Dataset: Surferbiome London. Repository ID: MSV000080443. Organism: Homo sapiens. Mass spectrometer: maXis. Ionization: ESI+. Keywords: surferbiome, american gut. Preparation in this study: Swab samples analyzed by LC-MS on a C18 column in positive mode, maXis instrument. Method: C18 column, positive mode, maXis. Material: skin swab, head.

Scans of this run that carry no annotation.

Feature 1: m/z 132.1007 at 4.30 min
mass = 85.9009 86.0945 87.0979 89.9662 105.0683 113.9617 115.0722 118.0208 132.1006
Relative intensity = 15 46 15 13 2 12 13 12 100

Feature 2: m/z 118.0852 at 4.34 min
mass = 82.4251 118.0857
Relative intensity = 3 100

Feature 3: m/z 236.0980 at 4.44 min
mass = 95.0826 115.0722 125.0974 137.9136 143.1091 143.1305 149.1281 177.0869 191.0958 209.0437 219.1361 227.0614 228.0679 236.0958
Relative intensity = 25 25 29 29 30 31 27 30 29 29 29 29 33 100

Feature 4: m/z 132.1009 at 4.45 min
mass = 86.0952 113.9617 132.1006
Relative intensity = 58 15 100

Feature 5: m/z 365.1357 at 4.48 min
mass = 134.0886 163.1113 165.1250 173.1202 175.0848 204.0986 275.0305 287.2150 309.1418 319.1013 329.1812 349.1977 363.1839 365.1359
Relative intensity = 13 16 13 12 14 13 12 13 12 13 13 20 16 100

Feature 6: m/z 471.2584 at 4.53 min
mass = 97.1073 107.0850 143.1044 149.0578 165.0931 197.1278 227.1279 261.1120 339.7251 419.3094 425.1651 439.2362 469.2392 471.2603
Relative intensity = 30 40 35 27 44 29 33 81 30 35 33 32 30 100

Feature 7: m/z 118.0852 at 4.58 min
mass = 78.9293 83.9609 100.1076 101.0166 118.0853
Relative intensity = 6 4 10 8 100

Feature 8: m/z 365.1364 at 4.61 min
mass = 109.0666 133.9138 137.0862 158.1402 167.0656 217.1310 227.1413 236.1049 244.2033 285.1805 332.1976 363.0801 363.2147 365.1370
Relative intensity = 15 12 16 12 23 12 13 15 15 13 12 12 22 100

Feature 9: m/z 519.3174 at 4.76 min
mass = 123.0812 169.0846 245.1402 259.1474 325.1672 335.1898 357.1837 387.2388 501.3080 503.3289 516.3173 517.2776 517.3096 519.3218
Relative intensity = 43 41 38 40 40 40 32 38 36 40 34 49 95 100

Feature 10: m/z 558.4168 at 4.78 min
mass = 99.0424 143.1047 175.1326 176.1316 213.1129 227.1248 233.1771 245.1378 291.2143 373.1927 401.2209 541.3954 543.2814 558.4169
Relative intensity = 37 48 61 38 47 46 47 42 34 36 66 86 52 100

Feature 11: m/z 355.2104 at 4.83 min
mass = 93.0678 105.0337 105.0663 107.0833 121.0991 135.0803 167.1087 171.0999 185.1064 189.1103 190.1326 199.0947 237.1844 353.1939
Relative intensity = 33 22 24 56 36 25 100 22 21 43 22 28 22 23

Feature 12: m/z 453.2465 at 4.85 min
mass = 95.0497 118.0878 133.0984 161.0936 197.1411 199.1095 200.1057 211.1331 264.1592 289.1792 436.3094 451.2208 451.2641 453.2480
Relative intensity = 34 35 33 60 33 44 32 32 36 32 36 38 62 100

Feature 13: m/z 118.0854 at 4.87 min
mass = 88.9960 118.0846
Relative intensity = 3 100

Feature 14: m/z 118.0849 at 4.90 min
mass = 78.8287 89.0466 118.0852
Relative intensity = 3 25 100

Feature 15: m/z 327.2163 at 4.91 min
mass = 111.0396 128.1662 149.1403 167.1066 181.1254 184.0990 186.0922 192.1086 217.2014 228.1822 269.1374 291.1952 293.2064 311.2142
Relative intensity = 49 50 47 76 52 49 59 53 48 48 75 100 65 48

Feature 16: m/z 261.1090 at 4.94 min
mass = 78.0733 91.0537 144.0023 157.0497 201.0827 207.1030 207.1373 225.1475 227.1234 243.1405 243.1763 245.1673 251.1388 261.1118
Relative intensity = 17 21 20 17 21 16 35 14 13 14 22 18 19 100

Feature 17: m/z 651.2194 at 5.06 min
mass = 149.0565 171.1031 227.1285 294.1390 335.2197 337.1052 338.1078 339.1151 365.2294 497.3073 615.3293 649.3383 649.3832 649.4164
Relative intensity = 5 5 6 4 10 100 20 4 3 4 4 9 4 4

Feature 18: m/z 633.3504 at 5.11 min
mass = 125.0920 155.1053 171.1008 209.1170 227.1298 245.1409 397.2227 415.2306 425.2537 445.2417 595.3303 599.3397 615.3280 631.3412
Relative intensity = 29 28 28 25 100 32 38 42 36 49 58 25 39 25

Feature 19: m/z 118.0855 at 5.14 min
mass = 100.0739 102.0523 118.0867
Relative intensity = 34 29 100

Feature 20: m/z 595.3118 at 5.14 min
mass = 167.1015 181.1176 189.1051 227.1279 337.1058 338.1034 353.2063 402.2188 435.2248 441.2466 574.3851 592.3142 593.3341 595.3134
Relative intensity = 22 20 23 24 19 20 20 18 22 21 19 28 75 100

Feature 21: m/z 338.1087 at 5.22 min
mass = 93.0736 106.0344 138.0981 139.0740 151.1123 160.0759 183.1023 247.1571 279.1901 285.2209 287.1915 322.3767 324.1816 338.1071
Relative intensity = 14 12 12 14 14 12 12 13 11 11 11 12 13 100

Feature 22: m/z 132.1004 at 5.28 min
mass = 86.0952 113.9636 132.1005
Relative intensity = 94 22 100

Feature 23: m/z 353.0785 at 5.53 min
mass = 153.1309 178.1333 184.0719 193.0242 197.1528 205.1223 217.1397 230.1833 261.2167 307.2000 311.6635 313.1321 349.3476 353.0783
Relative intensity = 24 26 26 23 38 23 23 30 26 24 25 32 24 100

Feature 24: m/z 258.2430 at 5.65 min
mass = 76.0770 81.0664 99.0800 109.1066 115.0830 123.0798 129.0596 137.0536 153.0252 163.0930 240.1418 240.1972 242.1142 258.2442
Relative intensity = 19 17 19 22 19 19 22 17 16 17 17 24 22 100

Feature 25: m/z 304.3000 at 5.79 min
mass = 91.0512 113.0597 137.1002 139.1092 195.1734 198.8452 204.1727 212.2349 213.2362 216.7739 244.7536 271.1479 285.3083 304.3013
Relative intensity = 15 3 3 3 6 4 3 21 7 4 3 3 4 100

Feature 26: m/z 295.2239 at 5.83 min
mass = 107.0892 115.0723 131.0880 167.1053 179.1457 181.1682 231.2130 237.2151 259.2137 276.2023 277.2172 278.2197 280.1776 295.2232
Relative intensity = 38 34 41 34 34 33 34 34 43 46 77 40 41 100

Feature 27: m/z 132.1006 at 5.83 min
mass = 86.0941 87.0973 107.1200 132.1017
Relative intensity = 69 21 10 100

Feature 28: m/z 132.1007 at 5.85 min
mass = 86.0952 87.0990 91.0556 107.9735 132.1014
Relative intensity = 64 9 10 16 100

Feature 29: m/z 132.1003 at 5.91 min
mass = 86.0947 113.9619 132.1005
Relative intensity = 50 14 100

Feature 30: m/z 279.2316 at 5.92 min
mass = 81.0700 109.1021 117.0683 123.1129 147.1190 165.0680 167.1081 177.0473 190.0477 195.1307 233.0968 233.1302 251.0928 279.2328
Relative intensity = 39 31 62 29 31 38 28 30 28 29 27 40 28 100

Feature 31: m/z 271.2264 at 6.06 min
mass = 85.0684 95.0817 119.0880 123.0829 139.0764 147.1178 152.1094 201.1701 206.1933 207.2088 217.1949 235.2041 252.2111 271.2278
Relative intensity = 20 32 22 24 19 19 22 25 22 20 23 19 19 100

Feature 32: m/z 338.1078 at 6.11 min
mass = 105.0297 135.1150 143.9666 149.0567 169.1133 188.1424 194.1195 196.9520 222.0828 304.2058 313.0654 321.2022 335.7213 338.1101
Relative intensity = 29 16 15 14 13 16 17 15 14 14 16 13 13 100

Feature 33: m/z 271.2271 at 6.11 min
mass = 95.0458 109.1018 112.1273 123.1116 125.1371 127.1064 213.1802 217.1904 225.2161 235.2020 252.2005 253.2150 254.2038 271.2277
Relative intensity = 19 21 18 19 18 21 18 31 28 21 18 23 18 100

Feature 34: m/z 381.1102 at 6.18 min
mass = 83.0834 123.0423 163.1285 175.0192 195.1401 215.0242 221.1270 293.2771 322.3077 344.2651 345.2395 365.2787 379.1471 381.1116
Relative intensity = 13 14 15 13 15 16 14 14 13 14 12 12 16 100

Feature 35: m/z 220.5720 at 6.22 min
mass = 95.0827 96.9977 105.0324 138.1380 160.9903 163.0741 164.0846 185.0470 197.0093 203.1855 209.0614 211.9746 215.0256 218.0636
Relative intensity = 24 23 80 22 25 100 25 22 47 27 26 23 54 53

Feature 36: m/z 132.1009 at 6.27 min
mass = 83.0309 86.0954 87.0990 132.1008
Relative intensity = 18 62 12 100

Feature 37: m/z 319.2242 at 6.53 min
mass = 111.0438 113.0596 137.1281 149.0602 153.1236 191.1866 228.2032 265.2621 283.1633 285.2386 297.6781 305.2746 317.2082 319.2258
Relative intensity = 8 9 9 8 8 8 8 9 9 17 8 8 8 100

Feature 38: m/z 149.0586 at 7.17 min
mass = 105.0325 116.9715 118.9643 142.0695 144.9150 149.0587
Relative intensity = 43 21 11 13 2 100

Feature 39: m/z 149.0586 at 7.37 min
mass = 91.0499 105.0316 116.9822 117.1199 118.9686 149.0587
Relative intensity = 16 19 11 8 15 100

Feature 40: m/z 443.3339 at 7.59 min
mass = 85.0995 139.1232 143.0811 150.1397 158.0977 163.0397 181.1066 264.9384 313.2639 389.1703 426.3522 427.3535 441.3699 443.3343
Relative intensity = 11 12 11 12 14 11 12 11 17 16 12 25 12 100

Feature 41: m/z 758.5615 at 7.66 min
mass = 175.0928 183.2127 209.1190 269.1419 283.2612 284.2625 356.1876 435.2318 440.3158 445.2303 446.2423 741.5256 754.5539 758.5677
Relative intensity = 13 13 14 21 100 32 12 14 16 47 15 20 16 33

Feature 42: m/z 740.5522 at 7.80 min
mass = 132.0708 133.0861 149.1307 189.0943 309.2763 310.2789 337.1028 338.1034 399.1867 427.2979 563.3480 581.3331 614.3760 740.5521
Relative intensity = 15 14 17 14 100 46 22 23 13 15 14 14 13 52

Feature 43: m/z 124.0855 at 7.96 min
mass = 78.0680 124.0855
Relative intensity = 1 100

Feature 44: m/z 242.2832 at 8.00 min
mass = 109.0979 111.9673 117.9755 130.9968 146.0827 151.1155 158.0126 176.9811 179.1616 189.0978 197.1026 225.1474 227.1652 242.2851
Relative intensity = 12 16 12 10 12 19 14 10 10 9 14 10 12 100

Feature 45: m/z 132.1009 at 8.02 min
mass = 86.0594 86.0960 97.0759 100.0101 111.0144 132.1015
Relative intensity = 22 53 19 21 23 100

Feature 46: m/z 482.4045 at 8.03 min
mass = 115.0829 125.0636 140.1496 147.1176 149.0601 239.1568 276.2020 283.1747 337.1047 465.3842 466.3782 479.3218 480.4402 482.4008
Relative intensity = 47 42 43 44 47 73 58 71 58 82 94 49 76 100

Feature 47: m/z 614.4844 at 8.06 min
mass = 89.0597 101.0705 105.0663 133.0838 187.0804 189.1634 227.1652 254.1402 357.3437 426.3419 510.2565 595.4779 612.5019 614.4841
Relative intensity = 27 27 29 53 31 26 27 27 29 47 27 34 60 100

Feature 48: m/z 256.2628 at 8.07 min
mass = 99.0390 103.0729 107.0850 142.9902 162.8543 163.0853 171.1356 196.2022 205.1195 219.1450 233.2212 239.1214 239.1507 256.2656
Relative intensity = 24 23 18 23 18 21 20 17 18 17 21 24 22 100

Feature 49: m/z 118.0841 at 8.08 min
mass = 117.9582 118.0851
Relative intensity = 10 100

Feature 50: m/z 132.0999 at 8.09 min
mass = 86.0942 87.0981 97.0074 98.0065 100.0120 109.0215 110.0156 111.0189 112.0147 114.0531 115.9641 116.9676 120.0218 132.1019
Relative intensity = 100 9 10 11 17 12 11 44 11 10 10 13 10 69

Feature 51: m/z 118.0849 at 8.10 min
mass = 77.0788 118.0837
Relative intensity = 27 100

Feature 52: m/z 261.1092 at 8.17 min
mass = 79.0159 82.9440 105.1051 109.0523 147.1081 169.1185 191.9956 198.8256 207.1316 221.1152 227.1684 239.7722 258.8169 261.1131
Relative intensity = 3 30 24 20 4 27 16 3 17 15 24 3 28 100

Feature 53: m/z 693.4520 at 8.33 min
mass = 89.0558 101.0939 131.0718 185.1169 234.1964 244.1627 338.1035 416.2598 437.2203 690.4570 690.4653 691.4579 691.4734 693.4558
Relative intensity = 13 15 13 13 12 12 12 12 19 17 18 31 15 100

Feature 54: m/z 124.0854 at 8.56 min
mass = 83.0563 96.8646 117.9864 124.0855
Relative intensity = 4 3 3 100

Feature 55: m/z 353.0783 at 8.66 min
mass = 99.1137 103.0790 125.0926 135.1150 151.1034 162.1069 165.1046 175.1507 216.9348 226.9497 324.3284 334.3097 351.2124 353.0777
Relative intensity = 38 47 47 37 51 36 47 35 61 34 36 42 100 82

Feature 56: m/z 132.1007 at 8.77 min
mass = 86.0947 87.0970 90.0605 100.0121 111.0159 112.0199 115.9610 132.1019
Relative intensity = 80 18 17 15 15 17 13 100

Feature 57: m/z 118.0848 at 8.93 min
mass = 109.6843 118.0872
Relative intensity = 35 100

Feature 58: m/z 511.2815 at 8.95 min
mass = 85.1013 142.9378 144.9346 157.1226 160.9482 175.1096 193.1254 195.1399 211.1331 337.1041 365.1393 385.1764 509.4235 511.2825
Relative intensity = 4 100 8 5 8 9 6 5 27 4 5 5 5 29

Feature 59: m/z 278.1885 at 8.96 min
mass = 83.0816 105.0674 117.0715 121.0635 156.0969 187.0559 187.1484 191.0848 196.1492 205.1019 218.1096 234.1332 263.1455 278.1914
Relative intensity = 17 18 33 17 17 18 17 47 22 18 39 32 18 100

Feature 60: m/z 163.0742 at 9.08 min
mass = 105.0300 112.0388 114.9102 116.9704 121.0767 123.0819 124.0896 146.0538 163.0739
Relative intensity = 61 49 52 67 13 60 42 51 100

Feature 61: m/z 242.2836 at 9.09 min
mass = 88.0719 88.9434 106.9472 129.0543 135.0895 167.8592 197.9939 201.1051 224.0987 224.1285 231.0738 242.2852
Relative intensity = 18 2 13 19 11 11 11 12 12 19 14 100

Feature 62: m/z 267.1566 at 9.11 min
mass = 95.0865 138.0724 140.0791 178.0909 181.0851 201.0431 209.1131 233.1726 237.8307 244.7441 249.1611 251.1229 251.1922 267.1565
Relative intensity = 26 24 23 25 18 18 22 23 27 19 23 22 24 100

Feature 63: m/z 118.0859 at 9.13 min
mass = 117.0769 118.0620 118.0852 118.1253
Relative intensity = 22 13 100 22

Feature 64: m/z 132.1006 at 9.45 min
mass = 86.0943 87.0933 90.9702 93.0409 94.9973 126.8506 132.1012
Relative intensity = 59 14 17 7 20 2 100

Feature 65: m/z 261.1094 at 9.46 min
mass = 90.9740 92.9795 116.9628 156.1316 167.1362 175.1242 184.0988 184.8899 196.0100 215.1085 218.1313 227.1291 243.1667 255.9560
Relative intensity = 81 100 78 83 62 69 74 69 83 86 65 67 64 74

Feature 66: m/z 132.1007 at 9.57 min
mass = 86.0954 90.9759 108.9360 132.1020
Relative intensity = 64 17 16 100

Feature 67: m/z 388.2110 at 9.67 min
mass = 90.0644 105.0318 107.9632 111.0795 161.0937 163.0753 176.0728 218.9279 228.9968 249.1269 250.9090 329.2408 371.2365 386.2684
Relative intensity = 100 97 73 80 93 72 93 73 70 80 83 82 80 100

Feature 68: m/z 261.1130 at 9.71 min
mass = 123.0798 135.0873 136.0432 202.1080 202.1355 202.8228 206.1132 218.1427 233.1181 242.1420 245.1517 246.1363 253.8458 261.1142
Relative intensity = 19 18 15 20 13 17 21 17 18 19 14 18 15 100

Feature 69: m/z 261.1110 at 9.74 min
mass = 139.0904 143.1663 147.1346 161.1012 167.1055 172.0835 177.1373 202.1326 203.0494 213.1076 217.1105 226.1538 245.1268 261.1111
Relative intensity = 14 11 12 12 11 13 11 9 8 8 8 9 9 100

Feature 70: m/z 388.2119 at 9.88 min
mass = 80.9448 164.0744 167.0388 175.0665 203.1429 216.2474 218.9215 219.0598 223.0645 252.8713 309.1386 341.1924 371.2278 388.2070
Relative intensity = 57 41 45 45 53 54 51 50 51 43 60 55 62 100

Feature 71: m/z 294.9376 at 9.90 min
mass = 90.9756 115.1150 158.9627 162.0513 167.0388 195.1540 197.1055 213.1149 226.9510 227.1325 237.1049 253.1369 254.1360 277.2439
Relative intensity = 100 28 48 21 25 28 26 21 87 33 25 29 24 23

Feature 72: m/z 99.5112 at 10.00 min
mass = 77.9965 78.9999 84.9638 84.9876 87.0025 88.0020 88.0216 89.0015 90.0081 90.9462 96.0067 97.0086 98.0034
Relative intensity = 13 10 12 13 100 14 14 10 16 17 42 47 12
